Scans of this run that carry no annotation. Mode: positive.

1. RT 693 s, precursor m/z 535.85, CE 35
398.88 5
400.10 5
421.18 16
421.88 100
439.76 31
440.94 7
441.87 5
516.94 15
517.87 20
518.90 10

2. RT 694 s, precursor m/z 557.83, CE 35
421.16 15
422.02 100
439.33 34
443.18 25
443.96 65
463.15 18
463.94 35
538.80 30
539.81 77
557.80 18

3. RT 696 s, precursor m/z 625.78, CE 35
488.80 48
489.88 30
510.82 65
511.77 23
530.98 49
531.95 36
588.77 19
606.81 100
607.73 90
608.66 12

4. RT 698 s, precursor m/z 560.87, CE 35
159.02 14
424.94 58
445.95 12
447.00 11
466.00 17
466.81 67
542.03 60
542.92 100
543.83 17
560.64 14

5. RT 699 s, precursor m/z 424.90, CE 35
158.97 100
309.80 2
310.81 3
330.13 4
330.97 12
379.95 2
380.99 2
406.11 9
406.92 21
407.90 2

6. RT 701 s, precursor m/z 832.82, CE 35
424.95 5
560.95 16
696.15 26
696.75 100
717.93 5
718.87 10
737.76 4
738.79 16
813.89 4
814.80 10

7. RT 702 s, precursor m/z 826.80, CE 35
689.74 23
690.75 100
707.81 5
711.03 5
712.18 14
712.90 13
730.66 5
732.42 18
807.80 6
808.71 17

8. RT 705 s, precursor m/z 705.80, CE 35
499.01 8
570.16 11
570.92 27
591.92 14
592.95 100
611.85 11
612.85 40
687.27 9
688.20 20
688.95 32

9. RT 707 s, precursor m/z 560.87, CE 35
158.89 20
424.33 28
425.10 30
445.86 17
446.90 24
466.03 15
466.99 80
541.87 51
542.80 100
560.90 14

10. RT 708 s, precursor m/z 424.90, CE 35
158.93 100
310.97 3
329.88 4
330.95 15
405.99 8
406.90 18
407.66 4

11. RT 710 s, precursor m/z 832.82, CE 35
424.88 4
430.98 5
560.82 12
696.17 25
696.84 100
717.98 5
718.88 12
737.94 2
738.93 13
814.61 14

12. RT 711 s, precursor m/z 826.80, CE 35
560.91 8
689.88 30
690.81 100
708.33 6
711.65 6
712.78 20
732.03 6
732.81 17
807.91 7
808.86 24

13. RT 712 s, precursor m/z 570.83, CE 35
436.93 58
458.05 17
458.96 40
476.33 7
478.14 12
479.01 30
552.23 6
554.31 54
554.97 100
555.89 21

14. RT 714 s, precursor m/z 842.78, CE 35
560.92 97
705.81 50
706.84 46
727.17 8
727.83 63
728.85 100
748.69 26
823.74 35
824.75 69
842.74 9

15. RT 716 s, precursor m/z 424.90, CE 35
158.87 100
289.01 3
329.31 2
330.10 3
330.90 21
405.83 8
406.96 23

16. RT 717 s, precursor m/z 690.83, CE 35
554.08 23
554.85 64
576.03 28
576.94 34
596.36 43
596.97 100
614.47 16
671.84 19
672.83 83
690.77 13

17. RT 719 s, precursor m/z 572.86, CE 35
436.42 11
437.02 34
458.27 7
458.90 41
477.69 4
478.85 23
510.92 4
554.76 100
555.80 14
572.80 8

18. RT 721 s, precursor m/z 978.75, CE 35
560.99 77
576.85 8
696.82 14
841.67 44
842.74 100
863.80 21
864.78 45
884.18 8
960.27 13
960.92 19

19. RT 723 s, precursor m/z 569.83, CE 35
432.94 33
434.01 15
454.85 79
455.97 22
472.37 27
473.04 17
475.90 37
550.83 58
551.84 100
569.83 25

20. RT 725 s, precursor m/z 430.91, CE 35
158.93 100
294.35 5
295.07 16
316.85 5
336.26 4
337.01 26
342.08 7
343.05 4
411.96 4
412.93 12

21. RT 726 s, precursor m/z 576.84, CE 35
441.00 35
462.26 25
463.02 42
481.85 17
482.97 55
556.85 14
558.01 57
558.89 100
559.78 15
576.87 22

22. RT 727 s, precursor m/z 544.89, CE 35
159.02 23
409.07 5
429.95 7
430.88 19
449.86 13
450.84 24
525.66 7
526.83 100
527.87 6
544.71 10

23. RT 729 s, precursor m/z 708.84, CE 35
436.99 16
572.28 20
572.94 79
593.95 27
594.83 61
614.12 29
614.88 100
672.64 19
690.66 97
708.78 22

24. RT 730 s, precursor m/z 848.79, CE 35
430.96 21
576.73 53
711.72 48
712.80 100
733.69 57
734.77 81
752.66 16
754.92 35
829.71 48
830.73 78

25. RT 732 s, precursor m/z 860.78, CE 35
588.91 12
723.72 34
724.81 52
745.58 100
746.59 64
764.52 15
765.72 11
766.86 19
841.58 35
842.64 93

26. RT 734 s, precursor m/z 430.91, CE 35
158.96 100
294.90 16
316.92 3
336.82 26
340.99 3
342.10 5
342.96 3
412.12 4
412.88 14

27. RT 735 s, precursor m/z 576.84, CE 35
439.94 11
440.98 31
461.90 18
462.88 43
482.84 67
557.10 14
558.08 40
558.91 100
559.82 21
576.70 13

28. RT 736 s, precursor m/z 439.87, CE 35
158.86 45
304.20 7
325.91 15
346.17 10
346.93 15
404.99 7
421.82 70
422.85 100
423.89 11
439.73 16

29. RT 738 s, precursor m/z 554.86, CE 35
418.99 19
440.28 18
440.98 27
459.76 14
460.87 68
478.72 12
535.00 13
535.93 25
536.83 100
554.77 17

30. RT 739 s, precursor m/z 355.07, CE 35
159.07 2
260.91 5
266.97 100
284.92 11
336.12 2
336.86 19
338.90 2
354.82 2

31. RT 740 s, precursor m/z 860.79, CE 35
589.00 18
723.78 44
724.84 60
745.65 100
746.77 98
766.14 14
766.83 18
841.87 72
842.67 94
860.77 12

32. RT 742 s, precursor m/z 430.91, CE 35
158.91 100
295.00 19
316.97 3
336.17 4
336.89 25
341.10 3
342.11 5
343.09 4
411.89 3
412.89 19

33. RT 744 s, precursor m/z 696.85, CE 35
560.80 100
582.90 6
602.87 10
677.92 2
678.76 7

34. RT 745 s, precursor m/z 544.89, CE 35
158.96 18
408.11 5
409.04 7
431.00 23
450.68 35
468.61 7
525.80 10
526.78 100
527.85 7
544.90 13

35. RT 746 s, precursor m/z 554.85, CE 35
418.95 24
440.88 26
460.34 24
461.02 100
478.12 14
534.78 17
535.80 59
536.82 98
537.71 14
555.04 13

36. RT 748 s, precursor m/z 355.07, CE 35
158.99 2
261.01 4
267.01 100
284.86 7
336.82 23
337.85 2
338.96 3

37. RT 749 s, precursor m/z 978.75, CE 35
560.88 39
697.03 9
705.73 9
841.70 52
842.71 100
863.84 19
864.73 43
884.81 32
932.60 8
960.53 39

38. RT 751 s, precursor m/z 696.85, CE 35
560.83 100
582.93 4
602.71 10
678.79 9

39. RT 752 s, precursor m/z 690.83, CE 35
553.83 6
554.92 24
571.97 6
576.90 12
596.75 100
614.14 5
614.80 6
671.98 7
672.69 22
690.64 5

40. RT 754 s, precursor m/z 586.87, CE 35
450.98 25
472.93 23
492.79 70
510.58 7
542.48 4
550.81 7
567.07 3
568.77 100
569.78 16
586.76 17

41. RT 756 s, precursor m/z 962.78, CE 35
690.73 3
826.65 100
847.90 2
848.91 6
868.82 11
944.13 3
944.87 3

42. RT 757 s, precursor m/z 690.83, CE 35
503.05 7
553.84 10
554.88 31
572.43 7
576.91 14
595.97 10
596.83 100
614.63 11
671.81 11
672.77 36

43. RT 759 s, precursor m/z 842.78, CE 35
560.90 88
705.64 54
706.76 100
727.79 55
728.83 79
746.60 14
747.80 13
748.71 57
823.83 58
824.73 92

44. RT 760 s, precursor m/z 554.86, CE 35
418.28 6
418.94 17
440.85 13
460.06 8
460.83 69
478.28 7
519.02 6
534.97 10
536.78 100
554.77 13

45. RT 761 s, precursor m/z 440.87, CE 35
158.99 27
303.71 8
304.96 8
325.78 7
326.96 10
346.22 8
347.00 11
421.00 12
421.91 64
422.82 100

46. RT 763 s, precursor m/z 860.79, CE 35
723.71 18
724.67 39
745.66 48
746.72 52
764.04 8
766.03 9
766.83 19
841.25 9
842.48 100
860.83 11

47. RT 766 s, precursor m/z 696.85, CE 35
560.86 100
582.91 5
602.78 12
620.59 2
678.67 10

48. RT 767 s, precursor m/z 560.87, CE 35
158.99 11
424.67 47
447.02 10
466.19 9
466.93 76
541.07 7
542.00 14
542.89 100
543.96 8
560.77 14

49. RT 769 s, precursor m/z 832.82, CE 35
425.01 6
560.86 9
696.67 100
718.05 6
718.94 11
737.85 2
738.68 13
813.92 6
814.80 11
832.47 2

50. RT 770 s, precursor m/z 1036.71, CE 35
696.36 8
763.68 9
899.70 46
900.72 100
921.52 49
922.61 32
942.56 21
1018.02 25
1018.81 22
1019.49 9

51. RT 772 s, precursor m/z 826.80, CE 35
560.90 5
689.86 18
690.93 100
696.80 5
707.74 7
711.68 9
712.77 21
732.75 22
808.00 14
808.67 30

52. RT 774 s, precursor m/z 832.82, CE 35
424.90 6
430.91 3
560.78 11
696.11 10
696.80 100
717.85 4
718.79 15
738.71 16
813.74 6
814.71 17

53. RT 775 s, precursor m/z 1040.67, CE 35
904.70 100
905.82 55
923.45 13
926.65 60
927.70 42
945.08 23
946.80 11
947.64 32
1022.67 46
1023.59 30

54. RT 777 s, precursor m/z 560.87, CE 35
158.85 16
424.38 17
425.04 50
446.82 17
465.86 8
466.89 67
541.83 24
542.77 100
543.61 8
560.78 9

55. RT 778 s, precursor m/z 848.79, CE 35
431.08 14
576.89 37
711.82 35
712.81 67
734.02 45
734.80 54
754.69 24
829.92 58
830.79 100
848.56 23

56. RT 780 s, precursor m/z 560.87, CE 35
158.96 14
424.95 56
445.71 8
446.83 19
466.20 16
466.89 77
542.13 41
542.89 100
543.89 10
560.83 12

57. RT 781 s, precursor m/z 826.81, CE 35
689.90 19
690.78 100
707.71 8
708.58 6
712.11 12
712.92 19
729.88 5
732.75 25
807.95 13
808.82 27

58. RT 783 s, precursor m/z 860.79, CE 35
724.03 32
724.85 52
745.74 59
746.81 66
765.99 15
766.78 22
824.75 11
841.74 34
842.64 100
860.61 15

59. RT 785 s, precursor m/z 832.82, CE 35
424.75 6
430.95 5
560.97 14
696.10 16
696.75 100
718.10 4
718.80 13
738.75 17
813.92 6
814.78 20

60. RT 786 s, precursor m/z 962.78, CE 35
690.87 3
732.44 3
825.46 5
826.82 100
844.64 2
847.74 4
848.80 14
868.71 15
944.33 8
944.95 3

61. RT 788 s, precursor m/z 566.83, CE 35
430.81 100
451.95 4
452.95 23
472.21 7
472.93 26
546.47 3
547.96 18
548.81 62
549.80 6
566.92 9

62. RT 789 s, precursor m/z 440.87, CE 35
158.90 33
303.99 6
304.95 8
325.78 13
327.04 10
345.85 5
346.96 21
421.71 58
422.76 100
440.89 6

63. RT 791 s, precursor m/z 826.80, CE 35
689.95 20
690.88 100
707.62 7
708.43 6
711.72 12
712.64 21
732.62 24
807.96 11
808.73 28
826.55 6

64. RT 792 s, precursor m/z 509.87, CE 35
159.06 13
373.07 10
374.09 10
395.05 18
396.02 10
414.78 10
415.86 44
490.76 50
491.82 100
509.96 29

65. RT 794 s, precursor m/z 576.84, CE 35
440.92 17
462.19 10
462.97 33
482.24 13
482.96 28
530.82 8
558.06 31
558.84 100
559.78 9
577.07 8

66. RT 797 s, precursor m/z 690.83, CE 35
554.19 5
554.97 18
571.86 5
575.96 7
576.80 15
596.80 100
614.57 17
672.65 45
673.73 6
690.65 6

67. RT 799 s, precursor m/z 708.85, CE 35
572.11 11
572.78 42
593.98 15
594.84 36
613.77 9
614.76 100
623.93 8
632.17 11
690.73 78
691.78 15

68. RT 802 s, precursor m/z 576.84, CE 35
440.16 6
441.03 12
461.85 11
462.90 37
482.81 28
540.46 8
558.03 17
558.87 100
559.89 9
576.64 15

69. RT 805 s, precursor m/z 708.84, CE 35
572.22 26
572.90 72
593.40 14
594.14 33
594.87 50
613.99 14
614.89 100
672.71 21
690.54 97
691.79 21

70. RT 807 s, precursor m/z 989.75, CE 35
852.76 100
853.71 36
874.76 63
875.73 46
892.53 14
894.88 19
895.78 35
943.02 18
970.93 31
971.70 42

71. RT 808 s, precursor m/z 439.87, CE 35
303.02 10
324.88 10
325.78 33
343.72 7
344.89 34
346.00 22
420.87 86
421.89 100
422.80 17
439.73 17

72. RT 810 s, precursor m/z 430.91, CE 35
159.00 100
294.90 21
317.04 3
336.80 47
341.06 2
342.11 8
343.15 5
411.89 6
412.90 17
430.87 3

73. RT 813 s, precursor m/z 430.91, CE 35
158.92 100
294.92 24
316.98 4
336.84 58
341.04 3
342.06 8
343.12 6
412.07 6
412.90 18
430.80 3

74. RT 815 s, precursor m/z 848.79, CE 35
576.83 36
711.85 46
712.82 89
733.69 64
734.83 100
752.70 21
754.74 53
829.18 21
830.02 53
830.79 99

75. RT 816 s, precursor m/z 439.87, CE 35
158.77 7
303.03 10
325.19 9
325.98 25
344.96 26
345.99 16
421.02 63
421.90 100
423.01 10
439.74 19

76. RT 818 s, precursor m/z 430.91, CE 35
158.90 100
295.00 23
316.96 3
336.82 57
341.06 3
342.02 9
343.08 5
411.90 5
412.92 19
430.57 4

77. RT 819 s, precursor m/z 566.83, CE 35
429.86 4
430.96 100
451.82 4
452.94 19
472.77 36
530.60 3
546.75 3
547.82 12
548.81 64
566.74 8

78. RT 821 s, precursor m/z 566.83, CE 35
430.86 100
451.88 7
452.88 18
472.85 37
490.75 3
530.85 4
547.96 18
548.85 54
549.81 5
566.79 11

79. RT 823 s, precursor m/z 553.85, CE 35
416.77 10
417.80 7
438.86 10
439.89 13
459.05 16
459.99 23
535.21 43
535.92 100
536.89 16
553.58 26

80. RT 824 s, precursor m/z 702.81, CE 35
430.84 7
565.72 9
566.83 100
588.75 27
608.86 32
659.06 7
666.76 7
683.91 12
684.79 45
702.52 10

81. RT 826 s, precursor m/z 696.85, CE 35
559.66 2
560.85 100
582.73 11
602.08 2
602.86 27
619.95 3
660.71 2
678.70 19
679.62 2
696.75 3

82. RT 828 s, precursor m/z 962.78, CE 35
690.95 3
826.63 100
844.60 2
847.87 4
848.73 12
866.50 3
868.69 18
918.39 3
944.51 8
962.65 2

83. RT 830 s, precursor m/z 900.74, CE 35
560.79 46
696.74 48
763.58 32
764.63 72
785.54 46
786.57 100
806.57 38
881.89 35
882.69 89
900.70 13

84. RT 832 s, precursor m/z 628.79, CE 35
424.96 35
491.94 50
492.95 45
514.01 47
514.91 23
533.80 68
534.86 84
551.79 22
609.82 93
610.74 100

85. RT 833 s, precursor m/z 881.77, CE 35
744.78 46
745.78 67
766.83 44
767.76 79
785.02 18
785.87 25
787.78 32
862.50 31
863.64 100
881.43 15

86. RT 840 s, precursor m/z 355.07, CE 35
159.06 2
260.97 3
266.95 100
285.01 8
336.86 17
337.93 2
339.05 3
354.89 3

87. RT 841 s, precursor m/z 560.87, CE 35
159.05 8
424.34 14
424.95 31
446.85 9
466.16 10
466.86 58
484.24 7
542.67 100
543.67 10
561.05 16

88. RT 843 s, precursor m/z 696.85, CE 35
560.28 10
560.92 100
582.93 12
600.58 4
602.80 38
619.79 3
620.88 3
676.70 3
678.19 7
678.82 18

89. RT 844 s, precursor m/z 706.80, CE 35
570.72 37
588.84 5
592.06 12
592.93 100
611.96 5
612.74 45
630.67 11
688.05 9
688.84 35
706.64 9

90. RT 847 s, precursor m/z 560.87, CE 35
424.92 37
446.98 13
466.13 9
466.90 68
484.43 9
541.33 12
542.17 22
542.84 100
543.72 15
560.71 22

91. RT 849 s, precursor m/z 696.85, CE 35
560.83 100
578.52 3
581.65 2
582.78 9
602.81 32
620.42 3
676.71 3
677.92 4
678.75 23
679.59 3

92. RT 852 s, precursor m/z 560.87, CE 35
158.98 9
424.98 32
447.00 17
466.78 89
524.47 7
540.88 7
542.10 37
542.88 100
543.79 14
560.71 12

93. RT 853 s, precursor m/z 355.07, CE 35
266.98 100
284.93 16
336.90 21
337.75 4
339.18 3
354.88 4

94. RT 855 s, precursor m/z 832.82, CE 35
430.92 5
560.90 8
696.12 25
696.95 100
717.72 10
718.76 25
738.66 25
813.98 12
814.72 27
832.68 5

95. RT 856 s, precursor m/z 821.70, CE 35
684.79 40
685.83 47
706.86 87
707.71 63
726.85 30
727.80 32
802.70 77
803.65 100
804.59 13
821.91 16

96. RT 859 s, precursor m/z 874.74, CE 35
737.72 54
738.75 62
759.21 26
759.98 84
760.90 70
779.92 36
780.73 39
855.77 76
856.69 100
874.68 25

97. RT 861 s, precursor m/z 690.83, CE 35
554.89 40
576.54 56
596.25 16
596.95 100
614.46 12
644.74 7
672.13 35
672.77 64
673.73 8
690.62 14

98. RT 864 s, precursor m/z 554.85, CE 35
419.01 16
440.10 13
440.97 17
460.89 48
478.01 9
518.04 8
536.07 34
536.84 100
537.76 17
554.59 14

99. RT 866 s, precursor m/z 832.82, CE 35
425.05 4
560.87 13
696.16 20
696.80 100
717.67 8
718.78 20
738.07 4
738.84 20
814.02 13
814.78 23

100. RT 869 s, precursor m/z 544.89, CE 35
158.94 12
408.93 12
430.79 24
450.90 41
508.64 8
524.82 7
525.93 16
526.80 100
527.74 11
545.16 11

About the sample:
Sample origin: Homo sapiens
MS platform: Thermo LTQ XL
Study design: In-gel proteomic characterization of pooled exercise-induced sweat to deepen coverage of the sweat protein content. Pooled sweat was separated on two SDS-PAGE gels with different loading (peptide-based vs protein-based), and gel slices were analysed.
Material: sweat
Method: gel loaded with 175ug_Peptide
Fraction: gel slice 7
Treatment: exercise on treadmill
This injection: chromatography: Reversed phase; Easy-Spray PepMap 50µm x 150µm, 100Å, 2µm
Study: The in-gel proteomic characterization of exercise-induced sweat - (part III)
Accession: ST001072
